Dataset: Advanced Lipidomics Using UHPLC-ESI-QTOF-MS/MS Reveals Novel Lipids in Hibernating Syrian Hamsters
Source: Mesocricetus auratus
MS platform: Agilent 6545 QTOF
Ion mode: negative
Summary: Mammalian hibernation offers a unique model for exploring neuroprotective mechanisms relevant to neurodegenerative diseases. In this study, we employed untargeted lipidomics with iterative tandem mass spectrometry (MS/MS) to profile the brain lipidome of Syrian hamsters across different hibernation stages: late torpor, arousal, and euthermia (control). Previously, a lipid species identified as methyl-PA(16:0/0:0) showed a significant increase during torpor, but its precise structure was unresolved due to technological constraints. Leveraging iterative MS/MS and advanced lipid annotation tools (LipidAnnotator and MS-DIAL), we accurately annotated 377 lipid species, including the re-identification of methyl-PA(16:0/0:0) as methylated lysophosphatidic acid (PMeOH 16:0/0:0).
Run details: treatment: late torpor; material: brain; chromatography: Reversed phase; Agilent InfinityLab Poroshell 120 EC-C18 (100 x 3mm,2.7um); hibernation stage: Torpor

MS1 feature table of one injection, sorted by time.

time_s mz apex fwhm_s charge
368 716.522 1.1e3 6 1
368 468.302 5.4e3 28 -
368 883.533 1.1e3 5 1
369 771.931 4.1e3 6 2
369 1626.869 2.7e3 6 1
369 876.632 1.0e3 6 -
369 499.400 2.9e3 5 1
369 1566.848 2.6e3 6 1
369 594.455 9.4e2 7 1
370 801.942 6.2e3 6 2
370 903.651 2.0e3 5 1
370 187.097 1.6e3 57 -
370 1648.850 1.1e3 7 1
370 926.671 1.1e3 5 -
370 468.282 4.9e3 27 -
370 840.656 3.1e3 8 1
370 745.501 2.2e3 6 1
371 769.501 3.6e3 5 1
371 806.497 1.5e3 15 -
375 756.519 1.0e3 8 -
376 952.500 1.9e3 6 2
377 963.492 1.1e3 6 2
378 742.537 9.6e2 9 -
378 780.517 1.3e3 5 -
378 1006.009 1.2e3 119 -
379 1382.815 9.7e2 6 1
379 838.640 1.2e3 9 1
380 904.543 4.1e3 5 1
380 986.546 1.5e3 5 1
380 926.524 1.0e3 4 1
380 943.989 9.5e2 5 -
381 941.003 5.0e3 168 -
381 942.486 3.1e3 5 -
381 454.397 1.1e3 34 -
382 931.495 5.1e3 12 2
383 468.302 4.5e3 9 -
383 468.282 3.1e3 2 -
383 942.988 2.8e3 6 2
383 265.007 1.1e3 30 -
383 1013.498 1.3e3 7 2
384 779.592 1.6e3 6 1
384 715.973 1.8e3 168 -
385 481.425 1.1e3 37 -
387 102.965 1.2e3 10 -
387 669.530 1.9e3 10 1
387 815.483 1.3e3 5 1
388 551.011 1.1e3 40 -
389 972.496 1.7e3 6 2
389 379.358 2.2e3 5 -
392 176.949 1.1e3 16 -
392 773.532 9.7e2 6 -
392 453.394 2.9e3 40 -
393 767.497 1.3e3 5 1
393 871.534 9.7e2 6 1
393 392.353 4.2e3 6 1
393 741.467 1.7e3 15 1
393 170.832 1.6e3 57 -
394 848.555 3.9e3 7 1
394 468.281 2.8e3 2 -
394 798.528 1.5e3 6 -
395 172.830 1.3e3 58 -
395 1052.554 1.2e3 5 1
395 888.548 7.5e3 5 1
395 970.550 2.6e3 6 1
395 992.532 1.2e3 6 1
396 695.546 1.1e3 12 -
397 625.461 1.2e3 6 1
398 874.571 1.2e3 8 1
399 147.004 1.9e3 130 -
399 158.938 1.1e3 56 -
399 545.384 2.2e3 7 1
400 685.524 2.3e3 12 1
401 791.483 1.7e3 5 1
402 793.513 2.1e3 7 1
402 747.496 2.1e3 6 1
403 468.281 2.8e3 17 -
403 638.537 1.1e3 11 -
404 657.505 1.0e3 5 -
404 654.530 1.9e3 7 -
406 809.518 5.9e3 5 1
406 180.975 1.4e3 65 -
406 439.320 1.2e3 18 -
407 168.971 4.6e3 58 -
407 824.555 4.6e3 6 1
407 669.530 2.3e3 11 1
408 673.480 5.3e3 8 1
408 782.533 1.1e3 8 -
408 487.399 1.1e3 6 -
409 110.007 1.3e3 47 -
409 403.357 1.1e3 6 -
410 832.560 3.4e3 6 1
410 146.967 1.8e3 28 -
410 735.496 1.4e3 6 1
412 860.606 9.5e2 7 1
413 102.974 1.1e3 36 -
414 636.520 1.9e3 6 1
415 917.536 2.2e3 9 1
415 942.005 1.0e3 166 -
416 858.576 1.7e3 7 1
416 999.539 1.2e3 8 -
